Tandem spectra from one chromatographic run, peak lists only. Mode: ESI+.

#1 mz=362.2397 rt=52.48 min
362.242 | 1000 / 158.963 | 140 /
226.951 | 78 / 227.959 | 45 /
158.992 | 43

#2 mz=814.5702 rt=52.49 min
150.129 | 1000 / 151.131 | 114 /
184.072 | 110 / 135.103 | 72 /
146.977 | 65 / 638.738 | 46 /
742.616 | 40 / 812.640 | 39 /
301.190 | 37 / 743.594 | 37 /
811.734 | 34 / 812.572 | 34 /
120.968 | 32 / 467.274 | 31 /
771.531 | 28 / 811.690 | 25 /
635.555 | 25 / 810.615 | 25

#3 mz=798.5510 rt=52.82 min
136.112 | 1000 / 184.073 | 439 /
137.115 | 255 / 796.619 | 171 /
755.357 | 116 / 795.524 | 94 /
797.050 | 91 / 99.864 | 87 /
146.982 | 81 / 756.597 | 80 /
134.096 | 67 / 121.084 | 65 /
756.337 | 60 / 794.613 | 55

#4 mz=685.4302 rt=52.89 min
685.436 | 1000 / 683.237 | 15 /
317.195 | 12 / 683.072 | 11 /
475.294 | 11 / 615.479 | 10 /
683.368 | 8 / 683.447 | 8 /
683.605 | 7 / 319.232 | 7

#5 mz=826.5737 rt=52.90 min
164.145 | 1000 / 823.627 | 158 /
165.144 | 151 / 647.474 | 110 /
184.078 | 104 / 146.983 | 100 /
826.564 | 100 / 646.471 | 94 /
824.584 | 87 / 755.522 | 81 /
771.555 | 80 / 648.484 | 77 /
163.999 | 74 / 147.100 | 73 /
761.476 | 63 / 161.109 | 62 /
337.287 | 60 / 624.510 | 53

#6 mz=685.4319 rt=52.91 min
685.434 | 1000 / 683.414 | 19 /
637.203 | 18 / 480.161 | 13 /
683.480 | 12 / 371.106 | 12 /
600.513 | 12 / 439.360 | 11 /
159.139 | 11 / 384.373 | 9 /
683.766 | 9 / 660.456 | 8 /
515.371 | 8 / 616.508 | 7

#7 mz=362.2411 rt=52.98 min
362.242 | 1000 / 158.965 | 121 /
226.954 | 116 / 230.064 | 66

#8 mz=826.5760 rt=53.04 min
164.144 | 1000 / 184.075 | 181 /
645.489 | 119 / 161.106 | 113 /
146.986 | 93 / 165.146 | 92 /
824.513 | 84 / 647.493 | 81 /
823.656 | 81 / 787.333 | 71 /
146.910 | 70 / 648.489 | 67 /
822.644 | 66 / 822.541 | 63 /
825.018 | 48

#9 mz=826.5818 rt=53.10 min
164.144 | 1000 / 647.496 | 220 /
165.146 | 152 / 146.980 | 144 /
337.274 | 115 / 625.525 | 112 /
184.077 | 106 / 760.489 | 104 /
648.506 | 99 / 824.524 | 84 /
161.106 | 81 / 823.546 | 81 /
223.093 | 80 / 761.457 | 66 /
645.473 | 63 / 824.787 | 60 /
377.216 | 59 / 572.491 | 50

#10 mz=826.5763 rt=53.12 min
164.141 | 1000 / 647.486 | 255 /
184.074 | 217 / 146.980 | 128 /
823.572 | 125 / 824.629 | 122 /
625.520 | 98 / 165.145 | 95 /
760.460 | 91 / 756.526 | 90 /
824.686 | 86 / 277.844 | 83 /
47.910 | 80 / 213.154 | 79 /
754.518 | 71 / 825.029 | 69 /
824.800 | 66 / 161.100 | 61

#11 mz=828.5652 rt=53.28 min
164.144 | 1000 / 165.152 | 190 /
146.981 | 139 / 184.079 | 112 /
645.482 | 111 / 649.515 | 105 /
825.036 | 93 / 825.573 | 82 /
487.197 | 79 / 626.521 | 73 /
149.115 | 65 / 164.101 | 63 /
492.876 | 63 / 134.092 | 60 /
760.473 | 52 / 763.554 | 51 /
337.275 | 50 / 826.545 | 49

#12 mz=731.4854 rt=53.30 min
184.075 | 1000 / 686.448 | 384 /
687.440 | 199 / 731.485 | 188 /
663.445 | 72 / 728.511 | 72 /
729.003 | 69 / 728.584 | 67 /
551.323 | 66 / 729.498 | 66 /
185.074 | 61 / 552.329 | 57 /
267.160 | 52 / 708.821 | 46 /
728.478 | 46 / 707.816 | 45 /
340.300 | 45 / 124.999 | 39

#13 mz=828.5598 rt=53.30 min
164.145 | 1000 / 648.501 | 183 /
828.556 | 166 / 146.982 | 164 /
165.144 | 147 / 647.492 | 130 /
826.654 | 96 / 649.507 | 94 /
825.778 | 88 / 153.158 | 87 /
647.537 | 86 / 812.522 | 82 /
134.101 | 79 / 441.281 | 79 /
633.400 | 77 / 646.511 | 75 /
166.103 | 73 / 770.496 | 68

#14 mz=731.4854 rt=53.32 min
184.073 | 1000 / 686.443 | 358 /
687.438 | 247 / 185.074 | 169 /
731.492 | 146 / 728.493 | 115 /
728.987 | 99 / 729.573 | 96 /
688.440 | 90 / 708.482 | 78 /
729.513 | 73 / 341.296 | 61 /
551.316 | 61 / 339.300 | 58 /
551.364 | 56 / 708.835 | 53 /
728.570 | 52 / 608.401 | 51

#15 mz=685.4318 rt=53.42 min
685.434 | 1000 / 683.259 | 16 /
683.444 | 10 / 133.099 | 7 /
212.030 | 7 / 654.927 | 7 /
670.626 | 6 / 384.369 | 5 /
681.575 | 5

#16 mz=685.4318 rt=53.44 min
685.437 | 1000 / 683.470 | 7 /
319.215 | 7 / 683.222 | 7 /
217.193 | 6 / 413.261 | 6 /
262.906 | 6 / 681.932 | 6 /
240.914 | 5 / 682.110 | 5 /
637.219 | 5

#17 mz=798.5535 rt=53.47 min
136.112 | 1000 / 137.115 | 156 /
184.070 | 118 / 795.626 | 102 /
798.555 | 94 / 134.091 | 90 /
121.090 | 85 / 796.625 | 79 /
185.071 | 72 / 331.751 | 72 /
795.481 | 63 / 756.320 | 59 /
796.572 | 58 / 795.526 | 57 /
140.087 | 54 / 742.478 | 52 /
755.357 | 52 / 666.570 | 49

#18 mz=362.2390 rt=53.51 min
362.239 | 1000 / 226.950 | 112 /
360.322 | 88 / 360.230 | 62 /
219.846 | 55 / 90.978 | 50 /
344.221 | 44 / 158.964 | 41 /
240.056 | 41

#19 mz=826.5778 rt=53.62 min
164.143 | 1000 / 165.145 | 257 /
146.980 | 182 / 824.670 | 178 /
161.111 | 163 / 823.622 | 143 /
645.480 | 133 / 824.551 | 105 /
686.418 | 103 / 761.459 | 98 /
571.472 | 94 / 162.118 | 84 /
760.477 | 82 / 796.000 | 82 /
150.125 | 71 / 823.522 | 71 /
184.075 | 69 / 754.570 | 62

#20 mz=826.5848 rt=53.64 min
164.144 | 1000 / 146.978 | 173 /
165.145 | 116 / 645.493 | 112 /
773.558 | 80 / 646.503 | 76 /
771.461 | 67 / 769.485 | 64 /
823.702 | 61 / 783.550 | 60 /
823.482 | 54 / 823.822 | 54 /
339.279 | 50 / 760.489 | 47 /
823.640 | 46 / 184.078 | 44 /
646.457 | 44 / 148.106 | 43

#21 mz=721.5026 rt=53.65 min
685.438 | 1000 / 686.426 | 103 /
184.070 | 88 / 495.270 | 60 /
700.965 | 56 / 146.816 | 48 /
697.942 | 48 / 555.870 | 48 /
578.541 | 43 / 146.984 | 40 /
686.957 | 40 / 626.806 | 38 /
718.562 | 38 / 718.628 | 38 /
242.927 | 37 / 719.658 | 37 /
719.545 | 35

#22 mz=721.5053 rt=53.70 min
685.442 | 1000 / 718.580 | 102 /
146.987 | 98 / 307.711 | 63 /
686.453 | 61 / 313.264 | 57 /
719.589 | 56 / 434.332 | 55 /
627.823 | 47 / 184.070 | 44 /
364.266 | 42 / 484.267 | 41 /
663.421 | 38 / 717.572 | 38 /
495.262 | 37 / 542.461 | 37

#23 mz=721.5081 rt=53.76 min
685.435 | 1000 / 184.078 | 171 /
718.603 | 120 / 686.438 | 106 /
542.521 | 89 / 717.614 | 83 /
685.819 | 71 / 719.432 | 54 /
361.276 | 53 / 719.535 | 51

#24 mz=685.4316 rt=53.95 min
685.435 | 1000 / 683.232 | 13 /
683.515 | 8 / 682.432 | 6 /
619.411 | 6 / 681.406 | 6 /
680.918 | 6 / 565.197 | 5 /
683.769 | 5

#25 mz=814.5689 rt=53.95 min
150.128 | 1000 / 184.073 | 211 /
151.128 | 163 / 135.103 | 73 /
152.131 | 55 / 811.608 | 53 /
812.598 | 46 / 810.596 | 45 /
790.451 | 44 / 181.042 | 40 /
146.987 | 36 / 459.175 | 33 /
461.209 | 32 / 134.097 | 27 /
627.515 | 26 / 481.230 | 25

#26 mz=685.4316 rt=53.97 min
685.435 | 1000 / 319.220 | 11 /
637.209 | 9 / 683.832 | 8 /
683.227 | 7 / 617.503 | 7 /
664.466 | 6 / 681.593 | 6 /
683.432 | 6

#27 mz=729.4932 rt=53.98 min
685.437 | 1000 / 686.437 | 416 /
687.443 | 163 / 184.073 | 144 /
688.447 | 52 / 689.980 | 38 /
185.077 | 33 / 687.543 | 32 /
725.565 | 30 / 727.531 | 28 /
727.446 | 28 / 714.748 | 28 /
726.549 | 26 / 339.276 | 24 /
685.641 | 23 / 663.437 | 22 /
665.559 | 22 / 684.437 | 22

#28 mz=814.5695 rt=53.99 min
150.128 | 1000 / 151.134 | 136 /
184.071 | 128 / 811.576 | 122 /
812.596 | 113 / 811.624 | 78 /
759.573 | 66 / 74.007 | 54 /
134.110 | 50 / 322.218 | 48 /
677.768 | 46 / 810.645 | 40 /
146.985 | 37 / 120.959 | 36 /
152.136 | 35 / 631.496 | 33 /
743.616 | 33 / 208.004 | 30

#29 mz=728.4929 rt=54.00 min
685.436 | 1000 / 686.438 | 822 /
687.443 | 238 / 688.465 | 93 /
728.487 | 74 / 725.549 | 62 /
184.076 | 59 / 544.510 | 54 /
667.470 | 45 / 339.282 | 42 /
392.278 | 38 / 146.980 | 35 /
724.519 | 32 / 666.474 | 31 /
484.340 | 30 / 309.311 | 28 /
686.629 | 24 / 726.474 | 24

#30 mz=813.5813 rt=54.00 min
150.128 | 1000 / 184.073 | 232 /
810.609 | 112 / 135.102 | 108 /
151.131 | 106 / 146.983 | 98 /
809.582 | 75 / 811.628 | 75 /
743.626 | 58 / 215.171 | 55 /
628.512 | 54 / 744.624 | 53 /
310.756 | 52 / 152.132 | 51 /
146.953 | 48 / 632.523 | 47 /
774.470 | 45 / 635.547 | 44

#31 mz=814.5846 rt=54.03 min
150.127 | 1000 / 151.132 | 209 /
184.076 | 188 / 467.322 | 78 /
810.589 | 77 / 810.630 | 75 /
811.625 | 74 / 810.551 | 72 /
743.606 | 70 / 158.100 | 64 /
812.543 | 53 / 135.109 | 52 /
146.980 | 43 / 208.014 | 42 /
675.526 | 42 / 631.503 | 41

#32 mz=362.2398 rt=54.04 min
362.241 | 1000 / 226.951 | 145 /
158.962 | 132 / 360.321 | 68 /
279.689 | 60 / 165.080 | 54

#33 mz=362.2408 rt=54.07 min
362.243 | 1000 / 226.951 | 218 /
158.962 | 193 / 360.332 | 54

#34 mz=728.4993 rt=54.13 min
685.428 | 1000 / 686.435 | 609 /
687.427 | 131 / 184.072 | 70 /
728.502 | 66 / 725.531 | 64 /
688.438 | 60 / 686.534 | 51 /
725.463 | 45 / 147.118 | 40 /
542.488 | 39 / 665.589 | 38 /
226.946 | 37 / 607.418 | 36 /
583.507 | 35 / 588.537 | 33 /
655.462 | 33 / 685.108 | 31

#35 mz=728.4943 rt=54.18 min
685.437 | 1000 / 686.438 | 634 /
687.435 | 106 / 184.074 | 105 /
728.494 | 89 / 666.510 | 71 /
688.441 | 70 / 725.549 | 58 /
665.563 | 50 / 686.568 | 42 /
703.480 | 41 / 134.975 | 40 /
682.596 | 39 / 648.569 | 39 /
362.942 | 37 / 542.479 | 35 /
226.956 | 35 / 725.496 | 34

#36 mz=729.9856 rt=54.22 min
685.429 | 1000 / 686.431 | 725 /
687.434 | 422 / 184.072 | 292 /
665.557 | 135 / 688.423 | 135 /
327.219 | 114 / 729.979 | 98 /
726.578 | 92 / 727.515 | 80 /
667.154 | 70 / 683.106 | 65 /
700.002 | 65 / 726.482 | 59 /
608.386 | 56 / 727.558 | 54 /
687.540 | 51 / 666.558 | 49

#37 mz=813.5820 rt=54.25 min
150.127 | 1000 / 184.076 | 131 /
810.593 | 108 / 151.131 | 106 /
809.625 | 89 / 810.655 | 89 /
743.636 | 67 / 270.982 | 66 /
461.208 | 65 / 406.965 | 62 /
327.227 | 58 / 606.558 | 56 /
207.988 | 55 / 152.173 | 54 /
809.565 | 53 / 123.119 | 52 /
306.948 | 51 / 152.139 | 50

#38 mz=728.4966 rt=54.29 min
685.434 | 1000 / 686.436 | 786 /
687.434 | 265 / 728.498 | 173 /
184.070 | 92 / 327.220 | 86 /
725.559 | 86 / 666.470 | 65 /
339.295 | 61 / 685.528 | 52 /
685.344 | 49 / 542.486 | 48 /
184.109 | 45 / 726.573 | 44 /
686.994 | 36 / 226.950 | 35 /
688.427 | 35 / 665.570 | 34

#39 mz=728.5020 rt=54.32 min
685.439 | 1000 / 686.433 | 478 /
728.496 | 120 / 184.069 | 90 /
687.436 | 71 / 542.501 | 62 /
666.507 | 55 / 724.537 | 50 /
463.220 | 48 / 464.195 | 47 /
684.190 | 47 / 725.549 | 45 /
337.283 | 42 / 327.227 | 41 /
685.545 | 39 / 146.980 | 35 /
725.442 | 32 / 726.560 | 32

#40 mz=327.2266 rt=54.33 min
327.228 | 1000 / 326.843 | 48

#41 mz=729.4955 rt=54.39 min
685.434 | 1000 / 686.437 | 586 /
687.444 | 180 / 184.071 | 129 /
665.565 | 119 / 729.496 | 93 /
688.440 | 80 / 545.451 | 73 /
685.530 | 70 / 726.514 | 70 /
727.466 | 66 / 146.982 | 56 /
337.271 | 55 / 226.956 | 45 /
327.234 | 44 / 725.546 | 44 /
463.209 | 43 / 599.183 | 41

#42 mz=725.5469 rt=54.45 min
685.435 | 1000 / 686.437 | 307 /
687.441 | 142 / 226.951 | 103 /
542.477 | 86 / 544.510 | 75 /
725.546 | 74 / 688.442 | 61 /
327.221 | 53 / 590.175 | 52 /
603.707 | 48 / 685.265 | 48 /
722.519 | 48 / 545.466 | 37 /
666.515 | 37 / 583.508 | 35 /
227.956 | 34 / 146.983 | 32

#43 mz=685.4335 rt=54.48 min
685.438 | 1000 / 327.228 | 52 /
463.216 | 45 / 683.242 | 45 /
226.946 | 33 / 328.241 | 23 /
391.203 | 23 / 508.354 | 23 /
681.570 | 23 / 536.188 | 22 /
599.210 | 22 / 620.007 | 22 /
664.098 | 22 / 464.213 | 21 /
230.925 | 18 / 366.905 | 17 /
664.437 | 17 / 616.510 | 16

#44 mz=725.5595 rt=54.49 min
685.435 | 1000 / 686.444 | 335 /
226.960 | 182 / 687.446 | 123 /
463.207 | 120 / 599.167 | 100 /
587.555 | 98 / 543.494 | 95 /
589.160 | 85 / 702.783 | 73 /
158.965 | 70 / 362.920 | 67 /
542.495 | 65 / 723.461 | 65 /
327.228 | 62 / 521.151 | 57 /
722.481 | 57 / 328.237 | 53

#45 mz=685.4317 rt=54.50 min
685.433 | 1000 / 327.230 | 92 /
226.953 | 64 / 620.436 | 42 /
615.491 | 36 / 616.524 | 36 /
668.155 | 34 / 395.218 | 33 /
683.225 | 30 / 328.216 | 29 /
298.908 | 28 / 362.917 | 28 /
343.218 | 28 / 664.418 | 25 /
463.199 | 22 / 683.468 | 21 /
226.994 | 21

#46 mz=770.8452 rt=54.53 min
226.950 | 1000 / 498.897 | 232 /
158.963 | 199 / 634.874 | 135 /
146.983 | 107 / 184.075 | 101 /
294.937 | 97 / 768.557 | 90 /
566.881 | 89 / 362.924 | 85 /
575.498 | 77 / 768.485 | 68 /
164.002 | 66 / 433.228 | 64 /
430.916 | 63 / 463.209 | 62 /
228.960 | 59 / 465.376 | 58

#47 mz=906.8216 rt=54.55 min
226.951 | 1000 / 362.924 | 666 /
430.908 | 400 / 770.844 | 330 /
294.936 | 292 / 434.891 | 186 /
158.961 | 181 / 335.216 | 145 /
327.223 | 139 / 464.217 | 128 /
838.817 | 112 / 903.491 | 110 /
242.918 | 107 / 249.156 | 107 /
702.840 | 103 / 771.836 | 96 /
463.184 | 95 / 904.600 | 92

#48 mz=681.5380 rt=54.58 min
681.528 | 1000 / 226.957 | 802 /
362.920 | 725 / 135.002 | 583 /
406.954 | 571 / 270.976 | 561 /
430.921 | 549 / 570.842 | 549 /
216.917 | 539 / 243.939 | 428

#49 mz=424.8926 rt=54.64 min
214.955 | 1000 / 344.934 | 580 /
362.944 | 337 / 232.969 | 281 /
170.957 | 222 / 380.960 | 195 /
140.941 | 184 / 158.956 | 148 /
250.977 | 139 / 186.953 | 132 /
296.914 | 121 / 343.249 | 121 /
359.936 | 119 / 338.018 | 106 /
344.881 | 104 / 204.965 | 103 /
255.977 | 91 / 278.904 | 88

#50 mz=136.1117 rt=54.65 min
136.110 | 1000 / 121.088 | 489 /
120.081 | 128 / 122.088 | 109 /
97.959 | 81 / 108.074 | 74 /
106.066 | 62 / 104.057 | 49 /
115.966 | 49 / 116.931 | 49 /
88.949 | 45 / 107.075 | 38 /
120.937 | 38 / 134.096 | 38 /
125.994 | 34

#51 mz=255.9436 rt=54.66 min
214.916 | 1000 / 140.916 | 417 /
232.928 | 356 / 158.928 | 344 /
212.922 | 148 / 176.937 | 98 /
194.906 | 89 / 230.935 | 85 /
198.937 | 82 / 207.907 | 69 /
170.931 | 68 / 181.914 | 67 /
186.925 | 67 / 250.934 | 65 /
204.934 | 64 / 205.925 | 61 /
234.949 | 58 / 187.930 | 57

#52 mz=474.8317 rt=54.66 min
214.919 | 1000 / 410.846 | 709 /
449.754 | 687 / 415.845 | 626 /
418.165 | 588 / 366.858 | 566 /
362.815 | 549 / 424.841 | 527 /
414.492 | 511 / 433.716 | 511 /
472.118 | 511 / 420.862 | 495 /
399.840 | 489 / 349.374 | 484 /
421.472 | 484 / 366.832 | 473 /
384.834 | 467 / 349.162 | 445

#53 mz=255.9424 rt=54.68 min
214.919 | 1000 / 140.916 | 545 /
232.930 | 505 / 158.927 | 409 /
212.918 | 292 / 186.923 | 237 /
198.932 | 230 / 216.943 | 172 /
170.925 | 172 / 250.943 | 122 /
219.931 | 120 / 215.937 | 115 /
194.913 | 114 / 228.925 | 111 /
234.946 | 108 / 230.929 | 101 /
227.941 | 95 / 217.927 | 88

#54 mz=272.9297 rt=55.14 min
198.932 | 1000 / 234.952 | 894 /
216.942 | 788 / 257.966 | 323 /
260.916 | 153 / 239.950 | 146 /
194.912 | 125 / 233.900 | 115 /
230.936 | 99 / 190.950 | 93 /
272.930 | 92 / 252.965 | 91 /
214.921 | 90 / 172.936 | 89 /
208.931 | 86 / 202.896 | 82 /
256.939 | 78 / 186.940 | 77

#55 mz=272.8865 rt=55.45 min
234.951 | 1000 / 198.931 | 694 /
216.942 | 630 / 257.973 | 308 /
252.962 | 176 / 224.914 | 134 /
234.991 | 102 / 218.914 | 76 /
250.914 | 76 / 174.896 | 72 /
262.930 | 71 / 191.941 | 69 /
194.912 | 69 / 233.904 | 66 /
239.985 | 66 / 214.914 | 64 /
222.894 | 61 / 242.917 | 61

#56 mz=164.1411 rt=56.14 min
164.143 | 1000 / 134.098 | 435 /
149.118 | 391 / 135.106 | 225 /
115.968 | 169 / 116.929 | 121 /
124.973 | 120 / 106.957 | 101 /
68.992 | 82 / 151.134 | 80 /
134.977 | 79 / 146.943 | 73 /
127.939 | 72 / 106.143 | 70 /
97.958 | 65 / 121.091 | 65 /
145.958 | 65 / 136.106 | 63

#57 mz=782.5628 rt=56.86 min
184.075 | 1000 / 782.561 | 228 /
185.076 | 115 / 146.981 | 99 /
104.108 | 71 / 600.509 | 51 /
577.515 | 49 / 599.517 | 43 /
780.550 | 41 / 125.000 | 34 /
496.325 | 33 / 505.379 | 32 /
578.511 | 29 / 641.565 | 28

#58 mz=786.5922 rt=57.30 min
184.074 | 1000 / 786.598 | 327 /
782.568 | 138 / 146.980 | 122 /
185.076 | 97 / 784.590 | 86 /
783.575 | 84 / 186.068 | 80 /
605.553 | 74 / 730.072 | 63 /
474.277 | 61 / 563.412 | 61 /
183.786 | 57 / 782.962 | 54 /
577.533 | 53 / 585.352 | 52 /
773.706 | 51 / 125.000 | 50

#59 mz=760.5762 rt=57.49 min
184.074 | 1000 / 350.889 | 64 /
758.568 | 52 / 456.824 | 47 /
669.827 | 45 / 124.999 | 41 /
671.715 | 39 / 185.077 | 37 /
602.760 | 35 / 379.268 | 31 /
757.569 | 29 / 279.256 | 27 /
288.917 | 26 / 698.715 | 26

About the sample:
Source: Homo sapiens
Instrument: maXis
Study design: Metabolomics of human cystic fibrosis lung tissue samples analysed by mass spectrometry.
Sample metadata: material: lung tissue; clinical group: cystic fibrosis; method: maXis instrument
Dataset: CysticFibrosis LungTissue
Keywords: Cysticn Fibrosis, lung
Accession: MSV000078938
